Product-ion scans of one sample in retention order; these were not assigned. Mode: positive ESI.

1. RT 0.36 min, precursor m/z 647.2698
<moz>205.096 299.102 299.139 315.097 315.133 331.128 333.108 341.112 347.159 425.134 442.160 443.144 529.208 587.213 615.243 629.224 630.218 647.268</moz>
<int>86 58 74 101 259 65 97 73 74 89 72 106 164 125 240 518 72 999</int>

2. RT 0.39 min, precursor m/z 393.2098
<moz>112.895 114.892 136.939 138.938 212.868 212.972 218.942 252.857 276.902 292.875 294.873 294.930 295.878 310.845 393.208</moz>
<int>259 607 170 32 24 29 29 50 21 107 999 80 61 32 364</int>

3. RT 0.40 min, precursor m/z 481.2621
<moz>136.940 202.968 218.943 234.916 284.972 300.946 316.920 382.949 398.923 481.260</moz>
<int>999 62 690 183 62 605 697 119 102 65</int>

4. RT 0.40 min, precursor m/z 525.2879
<moz>112.896 114.893 136.939 165.964 218.943 262.922 263.047 278.899 292.875 300.948 316.923 329.972 344.979 345.947 360.954 442.906 443.916 525.289</moz>
<int>146 257 209 307 114 131 150 341 96 97 141 141 106 149 142 176 158 999</int>

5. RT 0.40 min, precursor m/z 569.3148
<moz>112.896 136.940 193.998 208.017 218.941 234.917 292.878 307.013 307.886 316.920 373.979 389.014 470.881 471.018 471.917 471.955 486.990 569.314</moz>
<int>126 239 110 110 117 133 123 890 102 167 161 370 171 428 139 133 141 999</int>

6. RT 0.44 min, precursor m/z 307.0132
<moz>112.895 138.936 150.977 166.949 167.083 188.069 207.013 208.017 208.972 209.011 224.985 225.088 230.081 247.008 249.063 265.124 290.101 307.013</moz>
<int>39 6 19 70 25 17 10 9 53 31 37 10 11 5 14 6 9 999</int>

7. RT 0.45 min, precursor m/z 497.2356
<moz>136.939 218.942 234.916 300.946 316.920 317.923 332.894 398.923 414.896 497.235</moz>
<int>999 650 470 276 964 35 187 286 59 778</int>

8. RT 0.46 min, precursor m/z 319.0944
<moz>94.930 121.031 136.940 138.938 138.995 160.899 176.876 176.932 218.942 220.941 221.034 233.035 234.916 236.915 274.909 319.094</moz>
<int>89 18 460 845 17 24 25 18 193 384 29 65 18 196 62 999</int>

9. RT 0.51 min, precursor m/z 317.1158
<moz>107.086 136.939 144.058 196.950 218.942 234.916 256.966 257.056 257.137 299.200 317.114</moz>
<int>21 990 23 23 387 160 32 28 27 20 999</int>

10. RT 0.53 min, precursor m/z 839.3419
<moz>425.136 453.167 839.339</moz>
<int>291 999 106</int>

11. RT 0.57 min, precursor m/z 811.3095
<moz>397.170 397.200 397.236 425.138 437.193 453.166 455.170 750.969 751.050 751.179 751.960 811.304</moz>
<int>39 143 25 999 137 435 85 34 34 23 45 75</int>

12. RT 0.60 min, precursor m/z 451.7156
<moz>239.151 303.115 399.302 435.317 435.367 437.198</moz>
<int>80 90 103 108 108 999</int>

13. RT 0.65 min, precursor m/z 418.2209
<moz>91.054 115.055 117.070 119.085 120.088 121.092 122.095 133.065 134.068 135.079 136.084 298.123 418.220</moz>
<int>22 20 33 777 658 196 21 19 16 30 23 16 999</int>

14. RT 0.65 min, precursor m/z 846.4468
<moz>119.085 135.080 281.138 415.212 432.238 846.444</moz>
<int>145 39 70 999 450 177</int>

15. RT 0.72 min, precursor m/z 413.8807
<moz>88.112 100.111 117.069 119.084 120.088 129.059 133.064 135.081 215.109 263.127 277.108 279.121 284.177 285.134 341.197 361.288 379.312 397.198</moz>
<int>46 58 28 999 60 24 171 116 31 77 46 39 47 94 64 40 27 148</int>

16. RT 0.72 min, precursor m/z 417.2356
<moz>117.069 119.085 120.089 121.092 135.080 136.083</moz>
<int>20 999 648 174 41 28</int>

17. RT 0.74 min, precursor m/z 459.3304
<moz>119.086 120.089 131.008 133.067 135.079 235.069 263.237 265.078 281.245 285.124 301.140 325.104 341.185 403.146 415.210 442.211 442.332 459.329</moz>
<int>77 16 21 9 12 13 8 8 9 32 18 22 11 10 88 85 10 999</int>

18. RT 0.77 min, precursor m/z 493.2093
<moz>165.030 175.014 231.077 275.067 313.119 321.027 331.130 339.039 364.176 377.091 387.194 395.101 433.154 448.211 451.164 475.378 476.301 493.212</moz>
<int>49 75 29 58 40 48 407 44 46 159 164 316 308 31 999 55 51 875</int>

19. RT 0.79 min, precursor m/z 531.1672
<moz>119.084 351.132 411.181 425.152 437.195 471.133 471.182 474.150 475.153 489.119 495.140 513.199 513.353 529.481 531.167</moz>
<int>7 5 11 20 8 7 7 12 40 115 6 7 5 6 999</int>

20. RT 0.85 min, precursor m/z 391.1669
<moz>57.074 145.101 149.023 158.071 167.033 173.096 181.063 207.044 225.056 243.062 251.036 269.046 287.056 331.044 331.269 355.265 373.275 391.166</moz>
<int>9 24 162 20 21 17 11 23 21 21 29 25 36 197 15 40 10 999</int>

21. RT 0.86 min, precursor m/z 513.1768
<moz>119.085 136.991 185.011 215.037 233.049 245.043 247.063 275.059 307.083 319.085 337.096 379.108 453.159 455.168 457.176 471.172 511.531 513.180</moz>
<int>16 15 27 14 41 23 13 25 17 85 24 95 410 20 20 54 15 999</int>

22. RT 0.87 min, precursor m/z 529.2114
<moz>409.175 473.147 529.210</moz>
<int>212 999 631</int>

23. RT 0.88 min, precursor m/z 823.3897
<moz>407.183 408.186 409.173 409.227 437.192 438.201 439.199 453.166 454.170 455.168 823.382</moz>
<int>55 56 378 21 999 104 53 159 62 111 335</int>

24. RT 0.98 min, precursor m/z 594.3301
<moz>88.076 88.113 119.084 281.153 395.105 443.209 451.165 467.163 538.237 538.269 559.408 559.435 577.278 592.416 592.472 594.333</moz>
<int>6 135 9 11 12 10 42 10 12 83 7 5 36 8 8 999</int>

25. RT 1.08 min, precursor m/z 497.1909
<moz>100.111 100.116 119.085 133.087 184.080 185.077 186.074 263.129 264.129 391.344 397.209 398.205 437.139 437.190 437.221 437.344 479.398 480.355</moz>
<int>634 144 219 149 234 156 196 349 327 227 515 552 120 999 120 180 188 283</int>

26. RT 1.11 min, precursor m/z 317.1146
<moz>71.085 95.082 98.975 135.117 145.102 196.952 246.227 256.965 257.004 258.255 264.239 274.270 274.977 281.266 282.251 300.261 300.291 317.114</moz>
<int>24 27 20 16 17 56 68 115 17 23 112 23 35 53 362 216 18 999</int>

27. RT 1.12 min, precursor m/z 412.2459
<moz>83.087 88.114 100.112 133.065 150.059 203.179 245.118 320.258 349.313 359.292 371.162 376.318 377.304 395.307 412.248</moz>
<int>123 30 999 67 24 27 35 35 144 236 56 37 227 134 642</int>

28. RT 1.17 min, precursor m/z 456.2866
<moz>59.062 88.076 88.114 98.098 119.083 127.075 155.111 156.138 235.210 239.158 279.231 327.219 398.247 403.330 421.331 438.373 439.339 456.288</moz>
<int>15 20 52 26 13 11 16 253 27 17 15 16 17 31 44 18 32 999</int>

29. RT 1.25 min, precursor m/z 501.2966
<moz>59.061 86.107 95.084 119.081 293.253 321.202 338.281 353.187 360.256 381.107 419.180 442.260 448.342 458.237 465.375 483.374 483.387 501.295</moz>
<int>269 7 17 8 26 14 14 21 22 30 160 12 8 37 58 17 80 999</int>

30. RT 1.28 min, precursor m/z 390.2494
<moz>70.068 88.077 100.115 107.087 119.084 130.066 146.063 171.104 208.036 214.123 230.158 296.187 309.211 309.241 355.241 355.280 373.270 390.251</moz>
<int>28 99 6 6 6 19 34 15 57 21 55 39 30 10 21 64 43 999</int>

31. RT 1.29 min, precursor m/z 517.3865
<moz>104.106 105.110 146.981 311.255 312.261 456.189 457.232 458.236 499.375 500.387 517.385</moz>
<int>87 22 74 24 56 24 146 999 61 22 497</int>

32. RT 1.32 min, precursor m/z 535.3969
<moz>184.073 251.046 255.154 319.225 339.251 363.171 373.283 401.311 403.360 414.953 419.234 475.238 475.296 475.311 517.385 518.191 535.395</moz>
<int>22 8 13 14 328 43 15 16 16 16 48 23 74 29 96 12 999</int>

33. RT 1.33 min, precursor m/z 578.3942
<moz>104.107 184.073 451.163 502.326 520.341 561.276 578.396</moz>
<int>24 135 48 45 999 53 162</int>

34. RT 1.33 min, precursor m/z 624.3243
<moz>104.107 105.109 146.982 262.081 337.273 461.204 483.248 503.189 505.226 507.249 540.572 542.324 564.238 564.307 566.321 566.342 607.450 624.326</moz>
<int>338 79 31 32 21 299 471 79 25 63 21 999 32 136 63 23 33 944</int>

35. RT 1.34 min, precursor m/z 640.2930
<moz>104.108 203.010 244.949 262.081 304.020 337.275 477.181 483.252 499.214 499.235 507.250 537.192 542.324 558.294 566.325 580.258 582.296 640.289</moz>
<int>72 62 21 59 27 19 52 113 23 30 30 308 292 439 61 57 16 999</int>

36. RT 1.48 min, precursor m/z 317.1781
<moz>56.973 110.975 167.043 214.952 256.963 263.239 274.979 282.247 299.186 317.180</moz>
<int>22 8 31 21 108 32 32 8 34 999</int>

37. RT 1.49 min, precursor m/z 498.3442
<moz>86.098 124.999 184.073 185.075 186.077 480.337 481.374 496.753 498.348</moz>
<int>16 21 526 216 176 48 16 12 999</int>

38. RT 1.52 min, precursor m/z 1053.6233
<moz>459.245 475.225 499.222 518.319 518.346 520.338 534.300 542.325 558.295 993.412 993.603 1013.655 1037.648 1053.630</moz>
<int>19 23 18 40 11 5 175 9 128 7 7 8 13 999</int>

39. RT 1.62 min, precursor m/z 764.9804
<moz>104.107 184.075 517.302 517.333 518.315 519.326 605.429 705.282 764.986</moz>
<int>45 9 102 44 153 29 332 51 999</int>

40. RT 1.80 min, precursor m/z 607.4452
<moz>56.051 71.073 86.096 104.106 184.071 185.075 198.086 444.191 485.266 495.750 522.350 536.374 554.424 589.455 589.493 605.512 607.446</moz>
<int>7 5 208 7 42 9 23 11 7 10 18 92 15 23 5 21 999</int>

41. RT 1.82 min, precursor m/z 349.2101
<moz>135.081 161.134 185.963 221.127 235.150 236.151 289.177 314.138 331.155 332.152 349.210</moz>
<int>33 14 15 107 12 175 6 43 27 14 999</int>

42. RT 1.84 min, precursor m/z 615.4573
<moz>89.060 133.085 134.090 177.112 178.116 221.138 283.172 372.235 415.255 416.258 598.462</moz>
<int>179 412 93 225 72 75 50 45 849 999 168</int>

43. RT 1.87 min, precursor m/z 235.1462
<moz>57.070 179.107 189.069 190.076 202.074 204.091 205.099 219.116 220.124 235.149</moz>
<int>40 121 41 86 20 61 361 91 999 426</int>

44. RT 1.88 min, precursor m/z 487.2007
<moz>157.058 219.055 353.125 426.278 428.280 469.417 487.202</moz>
<int>16 219 92 10 16 13 999</int>

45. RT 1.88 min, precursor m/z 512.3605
<moz>86.097 104.108 125.000 133.085 184.073 185.077 186.076 327.203 329.300 335.258 431.385 441.370 457.151 459.383 477.397 494.354 495.400 512.363</moz>
<int>13 26 17 16 288 122 108 77 17 18 41 31 49 66 56 57 59 999</int>

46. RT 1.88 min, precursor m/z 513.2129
<moz>250.984 457.153 513.217</moz>
<int>30 999 302</int>

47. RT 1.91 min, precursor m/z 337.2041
<moz>59.061 89.060 90.064 122.973 134.089 137.134 151.096 152.100 152.983 167.038 170.995 185.006 213.043 216.951 225.044 319.196 320.292 337.208</moz>
<int>47 324 44 94 71 72 991 449 57 80 111 63 45 91 92 999 537 395</int>

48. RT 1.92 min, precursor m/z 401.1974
<moz>67.057 281.181 319.189 319.269 337.212 341.094 341.185 359.187 401.197</moz>
<int>5 11 49 8 16 41 133 13 999</int>

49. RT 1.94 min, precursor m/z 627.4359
<moz>104.107 105.112 301.137 325.211 346.020 349.195 415.256 463.222 464.222 485.269 486.266 510.365 525.273 545.342 567.324 610.481 621.446 627.436</moz>
<int>33 13 10 293 9 14 11 11 39 9 38 9 7 126 8 13 17 999</int>

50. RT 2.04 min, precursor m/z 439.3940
<moz>89.060 90.063 133.085 134.088 151.096 177.111 178.117 195.123 239.149 240.152 267.288 285.298 319.195 337.206 421.293 422.356</moz>
<int>180 28 242 108 35 72 27 23 999 757 96 62 124 35 38 536</int>

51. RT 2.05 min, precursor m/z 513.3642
<moz>104.107 105.110 125.000 166.062 184.073 185.075 186.077 187.080 328.202 328.289 330.301 456.141 457.152 478.397 495.355 495.425 511.721 513.365</moz>
<int>39 14 18 9 138 67 80 24 9 6 8 9 130 8 79 10 6 999</int>

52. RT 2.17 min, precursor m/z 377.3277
<moz>89.060 117.009 133.085 147.020 151.094 175.015 177.112 195.122 223.051 241.065 256.964 274.972 279.114 295.195 313.208 321.030 331.216 377.322</moz>
<int>208 25 222 133 63 66 77 999 70 40 241 32 27 298 112 303 30 579</int>

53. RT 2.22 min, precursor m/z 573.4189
<moz>269.191 289.147 307.158 317.180 387.321 445.333 449.323 453.184 453.330 471.195 509.433 513.207 513.327 531.339 532.169 537.430 555.441 573.417</moz>
<int>13 14 23 14 13 11 11 140 26 104 36 18 77 31 65 41 103 999</int>

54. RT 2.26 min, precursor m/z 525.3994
<moz>86.098 125.000 184.074 185.076 507.366</moz>
<int>21 41 999 264 73</int>

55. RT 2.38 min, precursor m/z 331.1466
<moz>119.084 129.070 147.081 150.028 193.100 205.101 219.122 220.125 221.095 223.147 225.069 233.133 234.142 235.148 236.120 237.165 251.143 331.145</moz>
<int>42 30 34 35 37 153 32 999 36 63 83 31 81 761 152 37 99 572</int>

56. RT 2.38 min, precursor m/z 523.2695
<moz>59.062 104.108 125.000 184.072 185.077 327.202 363.287 403.215 421.229 459.420 469.403 487.412 505.346 505.425 506.354 506.368 521.680 523.270</moz>
<int>270 164 88 999 178 137 150 920 107 112 354 326 265 816 88 103 120 958</int>

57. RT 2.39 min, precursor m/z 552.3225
<moz>88.112 184.072 185.078 186.078 212.103 235.146 237.164 331.154 449.257 449.271 455.128 496.333 496.352 524.271 535.290 535.432 545.404 552.325</moz>
<int>343 252 105 27 29 130 62 18 82 64 85 111 89 92 69 69 742 999</int>

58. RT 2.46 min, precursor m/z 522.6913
<moz>104.107 124.999 184.074 235.152 258.107 341.299 403.210 459.220 477.216 483.293 491.798 501.299 501.379 504.350 504.409 505.422 506.357 506.373</moz>
<int>224 166 999 46 48 147 140 160 87 98 44 100 624 425 89 67 101 45</int>

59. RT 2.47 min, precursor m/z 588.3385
<moz>152.007 185.077 219.173 281.248 299.260 305.245 315.145 369.000 370.172 425.326 449.272 529.277 535.467 546.358 547.358 571.443 571.484 588.342</moz>
<int>23 23 46 34 22 15 33 32 52 50 26 95 19 39 19 40 40 999</int>

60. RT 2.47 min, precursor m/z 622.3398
<moz>104.107 162.946 180.958 184.073 236.983 323.229 447.220 459.220 465.233 477.231 503.249 506.293 562.321 563.262 587.469 622.341</moz>
<int>54 18 6 54 6 8 36 46 6 21 32 80 110 6 5 999</int>

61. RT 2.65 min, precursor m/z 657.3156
<moz>525.178 526.185 527.187 528.188 581.242 582.247 583.250 584.253 637.306 638.310 639.313 640.315 654.333 655.336</moz>
<int>22 27 58 61 110 87 127 349 254 267 70 999 27 30</int>

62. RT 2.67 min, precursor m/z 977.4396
<moz>659.288 659.787 660.292 977.439</moz>
<int>999 30 194 770</int>

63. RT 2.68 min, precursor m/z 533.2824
<moz>119.086 120.089 121.092 133.064 134.069 135.070 235.146 237.159 265.136 308.121 309.123 398.207 399.208 412.185 413.187 473.215 474.265 533.281</moz>
<int>369 211 22 57 28 13 13 23 17 32 26 13 46 23 40 18 13 999</int>

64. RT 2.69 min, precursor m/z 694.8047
<moz>59.062 525.182 579.536 581.243 582.246 635.287 635.458 637.306 638.307 656.282 656.783 658.256 665.288 679.207 686.289 686.794 694.806</moz>
<int>571 142 63 468 55 65 24 999 111 78 68 23 89 21 271 142 409</int>

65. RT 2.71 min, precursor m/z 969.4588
<moz>643.316 644.320 651.302 651.804 659.288 660.293 661.327 662.328 966.825 969.451</moz>
<int>165 28 129 72 497 97 82 19 12 999</int>

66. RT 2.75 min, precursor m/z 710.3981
<moz>74.098 337.023 393.087 469.121 525.182 581.245 637.308 638.305 647.300 708.128 710.394</moz>
<int>151 28 32 22 86 153 43 8 8 10 999</int>

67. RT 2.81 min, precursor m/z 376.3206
<moz>74.097 85.103 88.077 88.114 95.086 133.063 214.951 256.964 274.975 299.203 317.026 335.032 341.173 341.301 358.328 359.311 376.321</moz>
<int>11 7 7 11 16 9 12 326 103 7 26 7 15 37 15 65 999</int>

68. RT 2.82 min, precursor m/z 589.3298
<moz>59.062 587.430 587.525 589.328</moz>
<int>381 9 10 999</int>

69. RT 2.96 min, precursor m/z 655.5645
<moz>59.062 444.345 525.180 526.183 554.254 581.240 582.248 620.292 638.310 655.562</moz>
<int>56 28 20 71 31 53 357 25 999 357</int>

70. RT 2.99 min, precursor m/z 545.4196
<moz>133.101 144.944 183.041 184.075 229.001 247.168 265.183 273.182 295.223 321.241 379.103 435.169 436.179 447.419 486.268 527.411 527.477 545.415</moz>
<int>19 15 91 17 168 38 32 25 76 92 48 489 21 37 27 74 69 999</int>

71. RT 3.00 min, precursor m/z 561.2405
<moz>59.063 163.111 165.164 177.128 185.077 237.189 279.233 391.360 431.351 435.338 445.398 501.119 501.313 502.298 525.453 525.475 543.479 561.236</moz>
<int>8 11 7 15 11 17 9 33 17 35 23 12 19 97 32 25 76 999</int>

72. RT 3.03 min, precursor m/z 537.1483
<moz>104.105 105.111 184.070 184.085 223.067 266.998 269.130 341.016 355.070 371.103 403.217 477.178 477.247 519.468</moz>
<int>537 55 600 109 80 393 263 99 302 999 857 467 700 122</int>

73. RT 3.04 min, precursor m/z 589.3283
<moz>59.062 397.205 572.510 589.327</moz>
<int>341 7 8 999</int>

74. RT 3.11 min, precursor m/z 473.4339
<moz>59.062 59.073 88.079 88.117 219.174 220.174 329.241 353.195 420.393</moz>
<int>417 115 141 329 999 429 181 282 307</int>

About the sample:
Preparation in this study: Serum lipid extraction.
Sample: run type: pooled QC; method: LC-QTOF positive mode
Title: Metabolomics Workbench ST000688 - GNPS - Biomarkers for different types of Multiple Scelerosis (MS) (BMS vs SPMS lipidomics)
